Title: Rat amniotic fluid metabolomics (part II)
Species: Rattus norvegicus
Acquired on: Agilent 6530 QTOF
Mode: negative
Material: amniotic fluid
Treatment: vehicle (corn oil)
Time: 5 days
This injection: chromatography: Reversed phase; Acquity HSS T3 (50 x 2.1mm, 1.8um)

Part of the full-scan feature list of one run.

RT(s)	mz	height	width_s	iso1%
31	674.981	4.3e3	2	-
31	925.069	4.2e3	2	-
31	471.020	3.9e3	2	-
31	606.994	3.8e3	2	-
31	539.006	3.5e3	2	-
31	993.059	3.3e3	2	-
31	568.994	3.1e3	2	-
31	635.894	2.3e3	2	-
31	568.904	2.2e3	2	-
31	636.891	2.0e3	3	-
31	582.879	1.5e3	3	-
31	494.914	1.0e3	2	-
32	332.922	4.8e3	2	-
32	400.908	4.8e3	3	-
32	335.044	4.7e3	3	-
32	264.934	3.6e3	3	-
32	658.890	2.6e3	2	-
32	267.057	3.2e3	3	-
33	650.868	1.8e3	3	-
33	162.912	4.4e3	3	-
33	375.138	4.3e3	3	-
33	416.802	4.3e3	2	-
33	359.178	3.9e3	2	-
34	570.620	4.8e3	3	-
34	454.703	4.7e3	3	-
34	222.868	4.6e3	3	-
34	452.706	4.4e3	3	-
34	272.795	4.4e3	3	-
34	394.746	4.1e3	3	-
34	520.692	4.0e3	3	-
34	396.744	3.9e3	3	-
34	572.616	3.7e3	3	-
34	582.643	3.7e3	3	-
34	131.081	3.7e3	2	-
34	522.689	3.6e3	3	-
34	324.763	3.4e3	3	-
34	568.622	3.2e3	3	-
34	460.736	3.2e3	3	-
34	510.663	3.2e3	3	-
34	802.464	2.5e3	3	-
34	824.506	2.5e3	3	-
34	812.479	2.5e3	2	-
34	814.482	2.4e3	3	-
34	638.607	2.4e3	2	-
34	524.687	2.3e3	3	-
34	466.725	2.1e3	3	-
34	392.749	2.0e3	3	-
34	450.710	1.7e3	3	-
34	340.781	1.7e3	3	-
34	398.740	1.5e3	3	-
34	352.764	1.3e3	2	-
34	512.661	3.1e3	3	-
34	456.699	2.3e3	3	-
34	514.657	2.1e3	2	-
34	191.993	1.8e3	3	-
34	628.575	1.2e3	3	-
35	302.835	1.4e3	2	-
36	873.520	1.2e3	4	-
37	620.554	1.2e3	6	-
38	440.686	1.9e3	7	-
38	164.836	4.4e3	2	-
38	956.987	2.1e3	5	-
38	189.034	1.9e3	4	-
38	477.148	1.6e3	2	-
38	224.821	9.7e2	4	-
39	957.971	3.8e3	7	29
39	161.044	3.2e3	4	-
39	220.082	3.1e3	3	-
39	233.066	2.8e3	4	-
39	354.056	2.6e3	3	-
39	222.062	2.5e3	3	-
39	418.111	2.4e3	3	-
39	435.044	2.1e3	2	-
39	437.036	1.6e3	2	-
39	289.061	1.2e3	8	-
39	373.977	1.2e3	2	-
39	283.069	4.3e3	3	-
39	285.086	4.0e3	4	-
39	173.052	3.8e3	2	-
39	262.062	3.8e3	4	-
39	207.052	3.8e3	4	-
39	114.056	3.5e3	3	-
39	447.138	3.4e3	3	-
39	188.104	3.4e3	3	-
39	171.077	3.3e3	3	-
39	632.209	3.0e3	3	34
39	539.140	2.7e3	3	-
39	201.990	2.5e3	3	-
39	103.006	2.3e3	4	-
39	260.071	2.3e3	4	-
39	256.983	2.2e3	2	-
39	178.063	2.0e3	3	-
39	177.038	2.0e3	3	-
39	983.003	2.0e3	6	-
39	297.026	1.9e3	4	-
39	413.126	1.8e3	2	-
39	59.016	1.6e3	3	-
39	690.162	1.6e3	3	-
39	332.068	1.6e3	3	-
39	258.201	1.6e3	3	-
39	289.018	1.5e3	4	-
39	384.120	1.5e3	2	-
39	169.026	1.5e3	3	-
39	558.594	1.4e3	4	-
39	220.934	1.3e3	3	-
39	333.041	1.1e3	5	-
39	365.897	1.0e3	3	-
40	425.081	3.7e3	3	-
40	302.020	3.3e3	4	-
40	134.894	2.5e3	4	-
40	673.234	2.5e3	3	-
40	307.937	2.3e3	6	-
40	313.014	1.4e3	4	-
40	204.083	1.4e3	3	-
40	292.072	1.2e3	4	-
40	160.061	1.2e3	3	-
40	731.194	1.1e3	2	-
40	164.978	9.9e2	3	-
40	564.585	9.9e2	2	-
40	170.001	3.6e3	4	-
40	387.876	3.6e3	3	-
40	287.053	3.5e3	5	-
40	96.924	3.2e3	2	-
40	411.109	2.9e3	3	-
40	502.631	2.5e3	4	-
40	80.918	2.3e3	5	-
40	188.056	1.9e3	3	-
40	503.794	1.6e3	2	-
40	71.016	1.5e3	3	-
40	136.887	1.3e3	7	-
40	561.751	1.3e3	2	-
40	342.735	1.3e3	5	-
40	138.876	1.1e3	4	-
40	264.967	9.6e2	2	-
41	258.988	4.6e3	3	-
41	68.052	4.0e3	3	-
41	329.918	3.6e3	4	-
41	385.879	3.1e3	4	-
41	122.986	2.8e3	3	-
41	238.052	2.7e3	2	-
41	314.889	2.3e3	6	-
41	124.991	2.3e3	5	-
41	78.921	2.2e3	3	-
41	443.838	2.1e3	3	-
41	127.041	1.6e3	3	-
41	172.000	1.5e3	2	-
41	505.792	1.3e3	2	-
41	57.036	1.2e3	3	-
41	74.025	1.2e3	5	-
41	448.671	1.2e3	3	-
41	501.796	1.2e3	3	-
41	506.628	1.0e3	3	-
41	268.949	1.0e3	3	-
41	442.677	2.8e3	5	-
41	204.971	2.7e3	2	-
41	262.883	2.4e3	2	-
41	197.020	2.1e3	4	-
41	152.997	1.9e3	5	-
41	158.045	1.5e3	4	-
41	402.692	9.8e2	4	-
42	193.814	4.7e3	4	-
42	426.011	2.9e3	3	-
42	231.996	2.4e3	3	-
42	584.740	9.1e2	3	-
42	404.025	4.1e3	3	-
42	315.885	3.4e3	3	-
42	390.875	3.2e3	3	-
42	446.832	2.8e3	4	-
42	359.031	2.6e3	4	-
42	444.836	2.6e3	3	-
42	410.856	2.6e3	3	-
42	447.991	2.4e3	3	-
42	466.819	2.1e3	4	-
42	286.932	2.0e3	4	-
42	350.900	2.0e3	3	-
42	232.984	2.0e3	4	-
42	317.883	1.9e3	2	-
42	73.040	1.9e3	3	-
42	353.861	1.6e3	3	-
42	316.884	1.5e3	5	-
42	402.847	1.4e3	4	-
42	352.896	1.4e3	3	-
42	505.951	1.4e3	2	-
42	524.778	1.4e3	3	-
42	176.991	1.3e3	7	-
42	264.954	1.3e3	3	-
42	642.692	1.1e3	4	-
42	644.684	9.9e2	2	-
43	212.999	3.5e3	4	-
43	641.016	3.2e3	2	-
43	279.907	3.0e3	4	-
43	564.909	2.9e3	3	34
43	408.859	2.8e3	4	-
43	468.814	2.7e3	3	-
43	381.012	2.6e3	3	-
43	663.001	2.4e3	2	-
43	526.772	1.9e3	4	-
43	684.982	1.8e3	2	-
43	586.893	1.6e3	2	-
43	281.906	1.1e3	3	-
